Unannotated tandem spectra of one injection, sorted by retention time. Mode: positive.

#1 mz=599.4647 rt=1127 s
555.3145: 100; 499.2254: 68; 568.7500: 60; 578.9836: 55; 465.1820: 50; 524.3343: 48; 508.9193: 48; 493.0623: 47; 554.2302: 46; 564.6517: 45; 578.1167: 45; 556.2726: 41; 569.9502: 41; 433.9905: 39; 243.0672: 38; 582.6467: 36; 597.3346: 36; 538.3818: 36; 241.0845: 35; 549.2720: 35; 581.2976: 35; 510.1780: 35

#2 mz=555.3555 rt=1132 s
455.2281: 100; 495.2441: 78; 502.7407: 66; 496.8169: 58; 456.1477: 52; 476.8178: 51; 361.7867: 50; 497.1763: 47; 467.1469: 47; 491.3479: 44; 532.4946: 41; 495.5621: 41; 552.6843: 40; 493.1825: 39; 511.1785: 39; 431.0844: 37; 508.0032: 36; 551.6177: 34; 527.7830: 34; 531.9651: 34; 535.9061: 33; 496.1187: 32

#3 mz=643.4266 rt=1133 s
542.3280: 100; 599.2478: 74; 513.3655: 59; 555.1841: 49; 625.2219: 49; 550.8021: 47; 641.0582: 47; 619.6781: 45; 574.3967: 43; 597.7572: 43; 616.1783: 41; 596.4904: 39; 581.7098: 38; 624.1196: 37; 509.0886: 33; 579.5529: 33; 558.9905: 33; 599.5391: 33; 601.2418: 32; 600.2734: 31; 449.1982: 30; 604.2594: 30

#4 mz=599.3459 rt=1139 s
552.6953: 100; 540.6761: 56; 555.3292: 54; 526.8865: 47; 574.8044: 45; 583.7899: 36; 559.1202: 35; 533.9592: 35; 215.1737: 34; 481.0223: 33; 582.8994: 32; 525.2406: 30; 504.1157: 28; 421.3031: 27; 554.7375: 27; 528.9910: 25; 558.8350: 25; 474.9790: 24; 536.0222: 22; 526.1472: 22; 467.1682: 21; 553.5259: 21

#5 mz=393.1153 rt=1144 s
268.1250: 100; 148.9846: 53; 376.2863: 53; 269.0925: 46; 251.1598: 39; 375.2387: 38; 386.3968: 30; 278.9847: 29; 291.0971: 27; 211.1454: 26; 169.1223: 25; 361.3655: 21; 283.0237: 20; 261.2407: 18; 157.1157: 17; 171.0799: 17; 260.0845: 17; 374.1160: 16; 248.9908: 15; 319.0842: 15; 323.1309: 14; 183.2094: 13

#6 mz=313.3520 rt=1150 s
137.0484: 100; 197.2092: 60; 295.0523: 58; 219.2404: 58; 228.1485: 53; 225.9919: 52; 257.1844: 50; 296.2405: 50; 109.1213: 44; 123.1247: 41; 139.1468: 39; 269.1470: 37; 107.0483: 30; 294.1489: 21; 201.0221: 20; 258.9588: 20; 248.1153: 18; 215.0695: 17; 251.0842: 16; 169.0217: 15; 205.9903: 14; 258.2700: 13

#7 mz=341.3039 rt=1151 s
285.2482: 100; 154.9624: 75; 333.0579: 70; 109.0243: 48; 323.0222: 47; 111.1260: 40; 121.0841: 39; 295.7407: 34; 131.0214: 33; 135.1445: 33; 324.1783: 31; 225.2406: 31; 215.1150: 30; 247.2557: 29; 314.0551: 29; 193.1778: 28; 283.1153: 24; 153.0837: 24; 179.1470: 24; 318.7406: 23; 266.0892: 23; 196.8354: 20

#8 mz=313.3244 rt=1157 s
265.2555: 100; 257.2249: 73; 295.1340: 60; 137.0870: 53; 108.9882: 52; 247.2418: 44; 238.9923: 42; 199.1037: 42; 285.0850: 40; 125.1153: 33; 135.0150: 30; 118.9786: 29; 173.0844: 28; 123.0378: 23; 227.0390: 22; 275.9907: 22; 172.2093: 18; 139.0472: 16; 111.1152: 16; 143.0211: 16; 136.0528: 14; 284.0364: 12

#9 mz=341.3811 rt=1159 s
170.9909: 100; 285.0912: 90; 265.3032: 72; 281.1793: 71; 284.2719: 64; 152.0219: 58; 112.9599: 47; 195.1473: 46; 303.2403: 46; 213.9272: 33; 301.8553: 32; 285.2424: 26; 326.0833: 23; 185.1449: 18; 271.0207: 17; 199.0523: 17; 216.1769: 13; 250.2391: 13; 109.0795: 11; 193.1420: 11; 298.1741: 9; 266.2359: 8

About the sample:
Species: Fungi
Acquired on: amaZon X
Preparation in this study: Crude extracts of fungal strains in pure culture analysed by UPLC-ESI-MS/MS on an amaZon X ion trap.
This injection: method: UPLC-ESI-MS/MS, amaZon X; material: crude extract of pure fungal culture; setting: root endosphere isolate
Project: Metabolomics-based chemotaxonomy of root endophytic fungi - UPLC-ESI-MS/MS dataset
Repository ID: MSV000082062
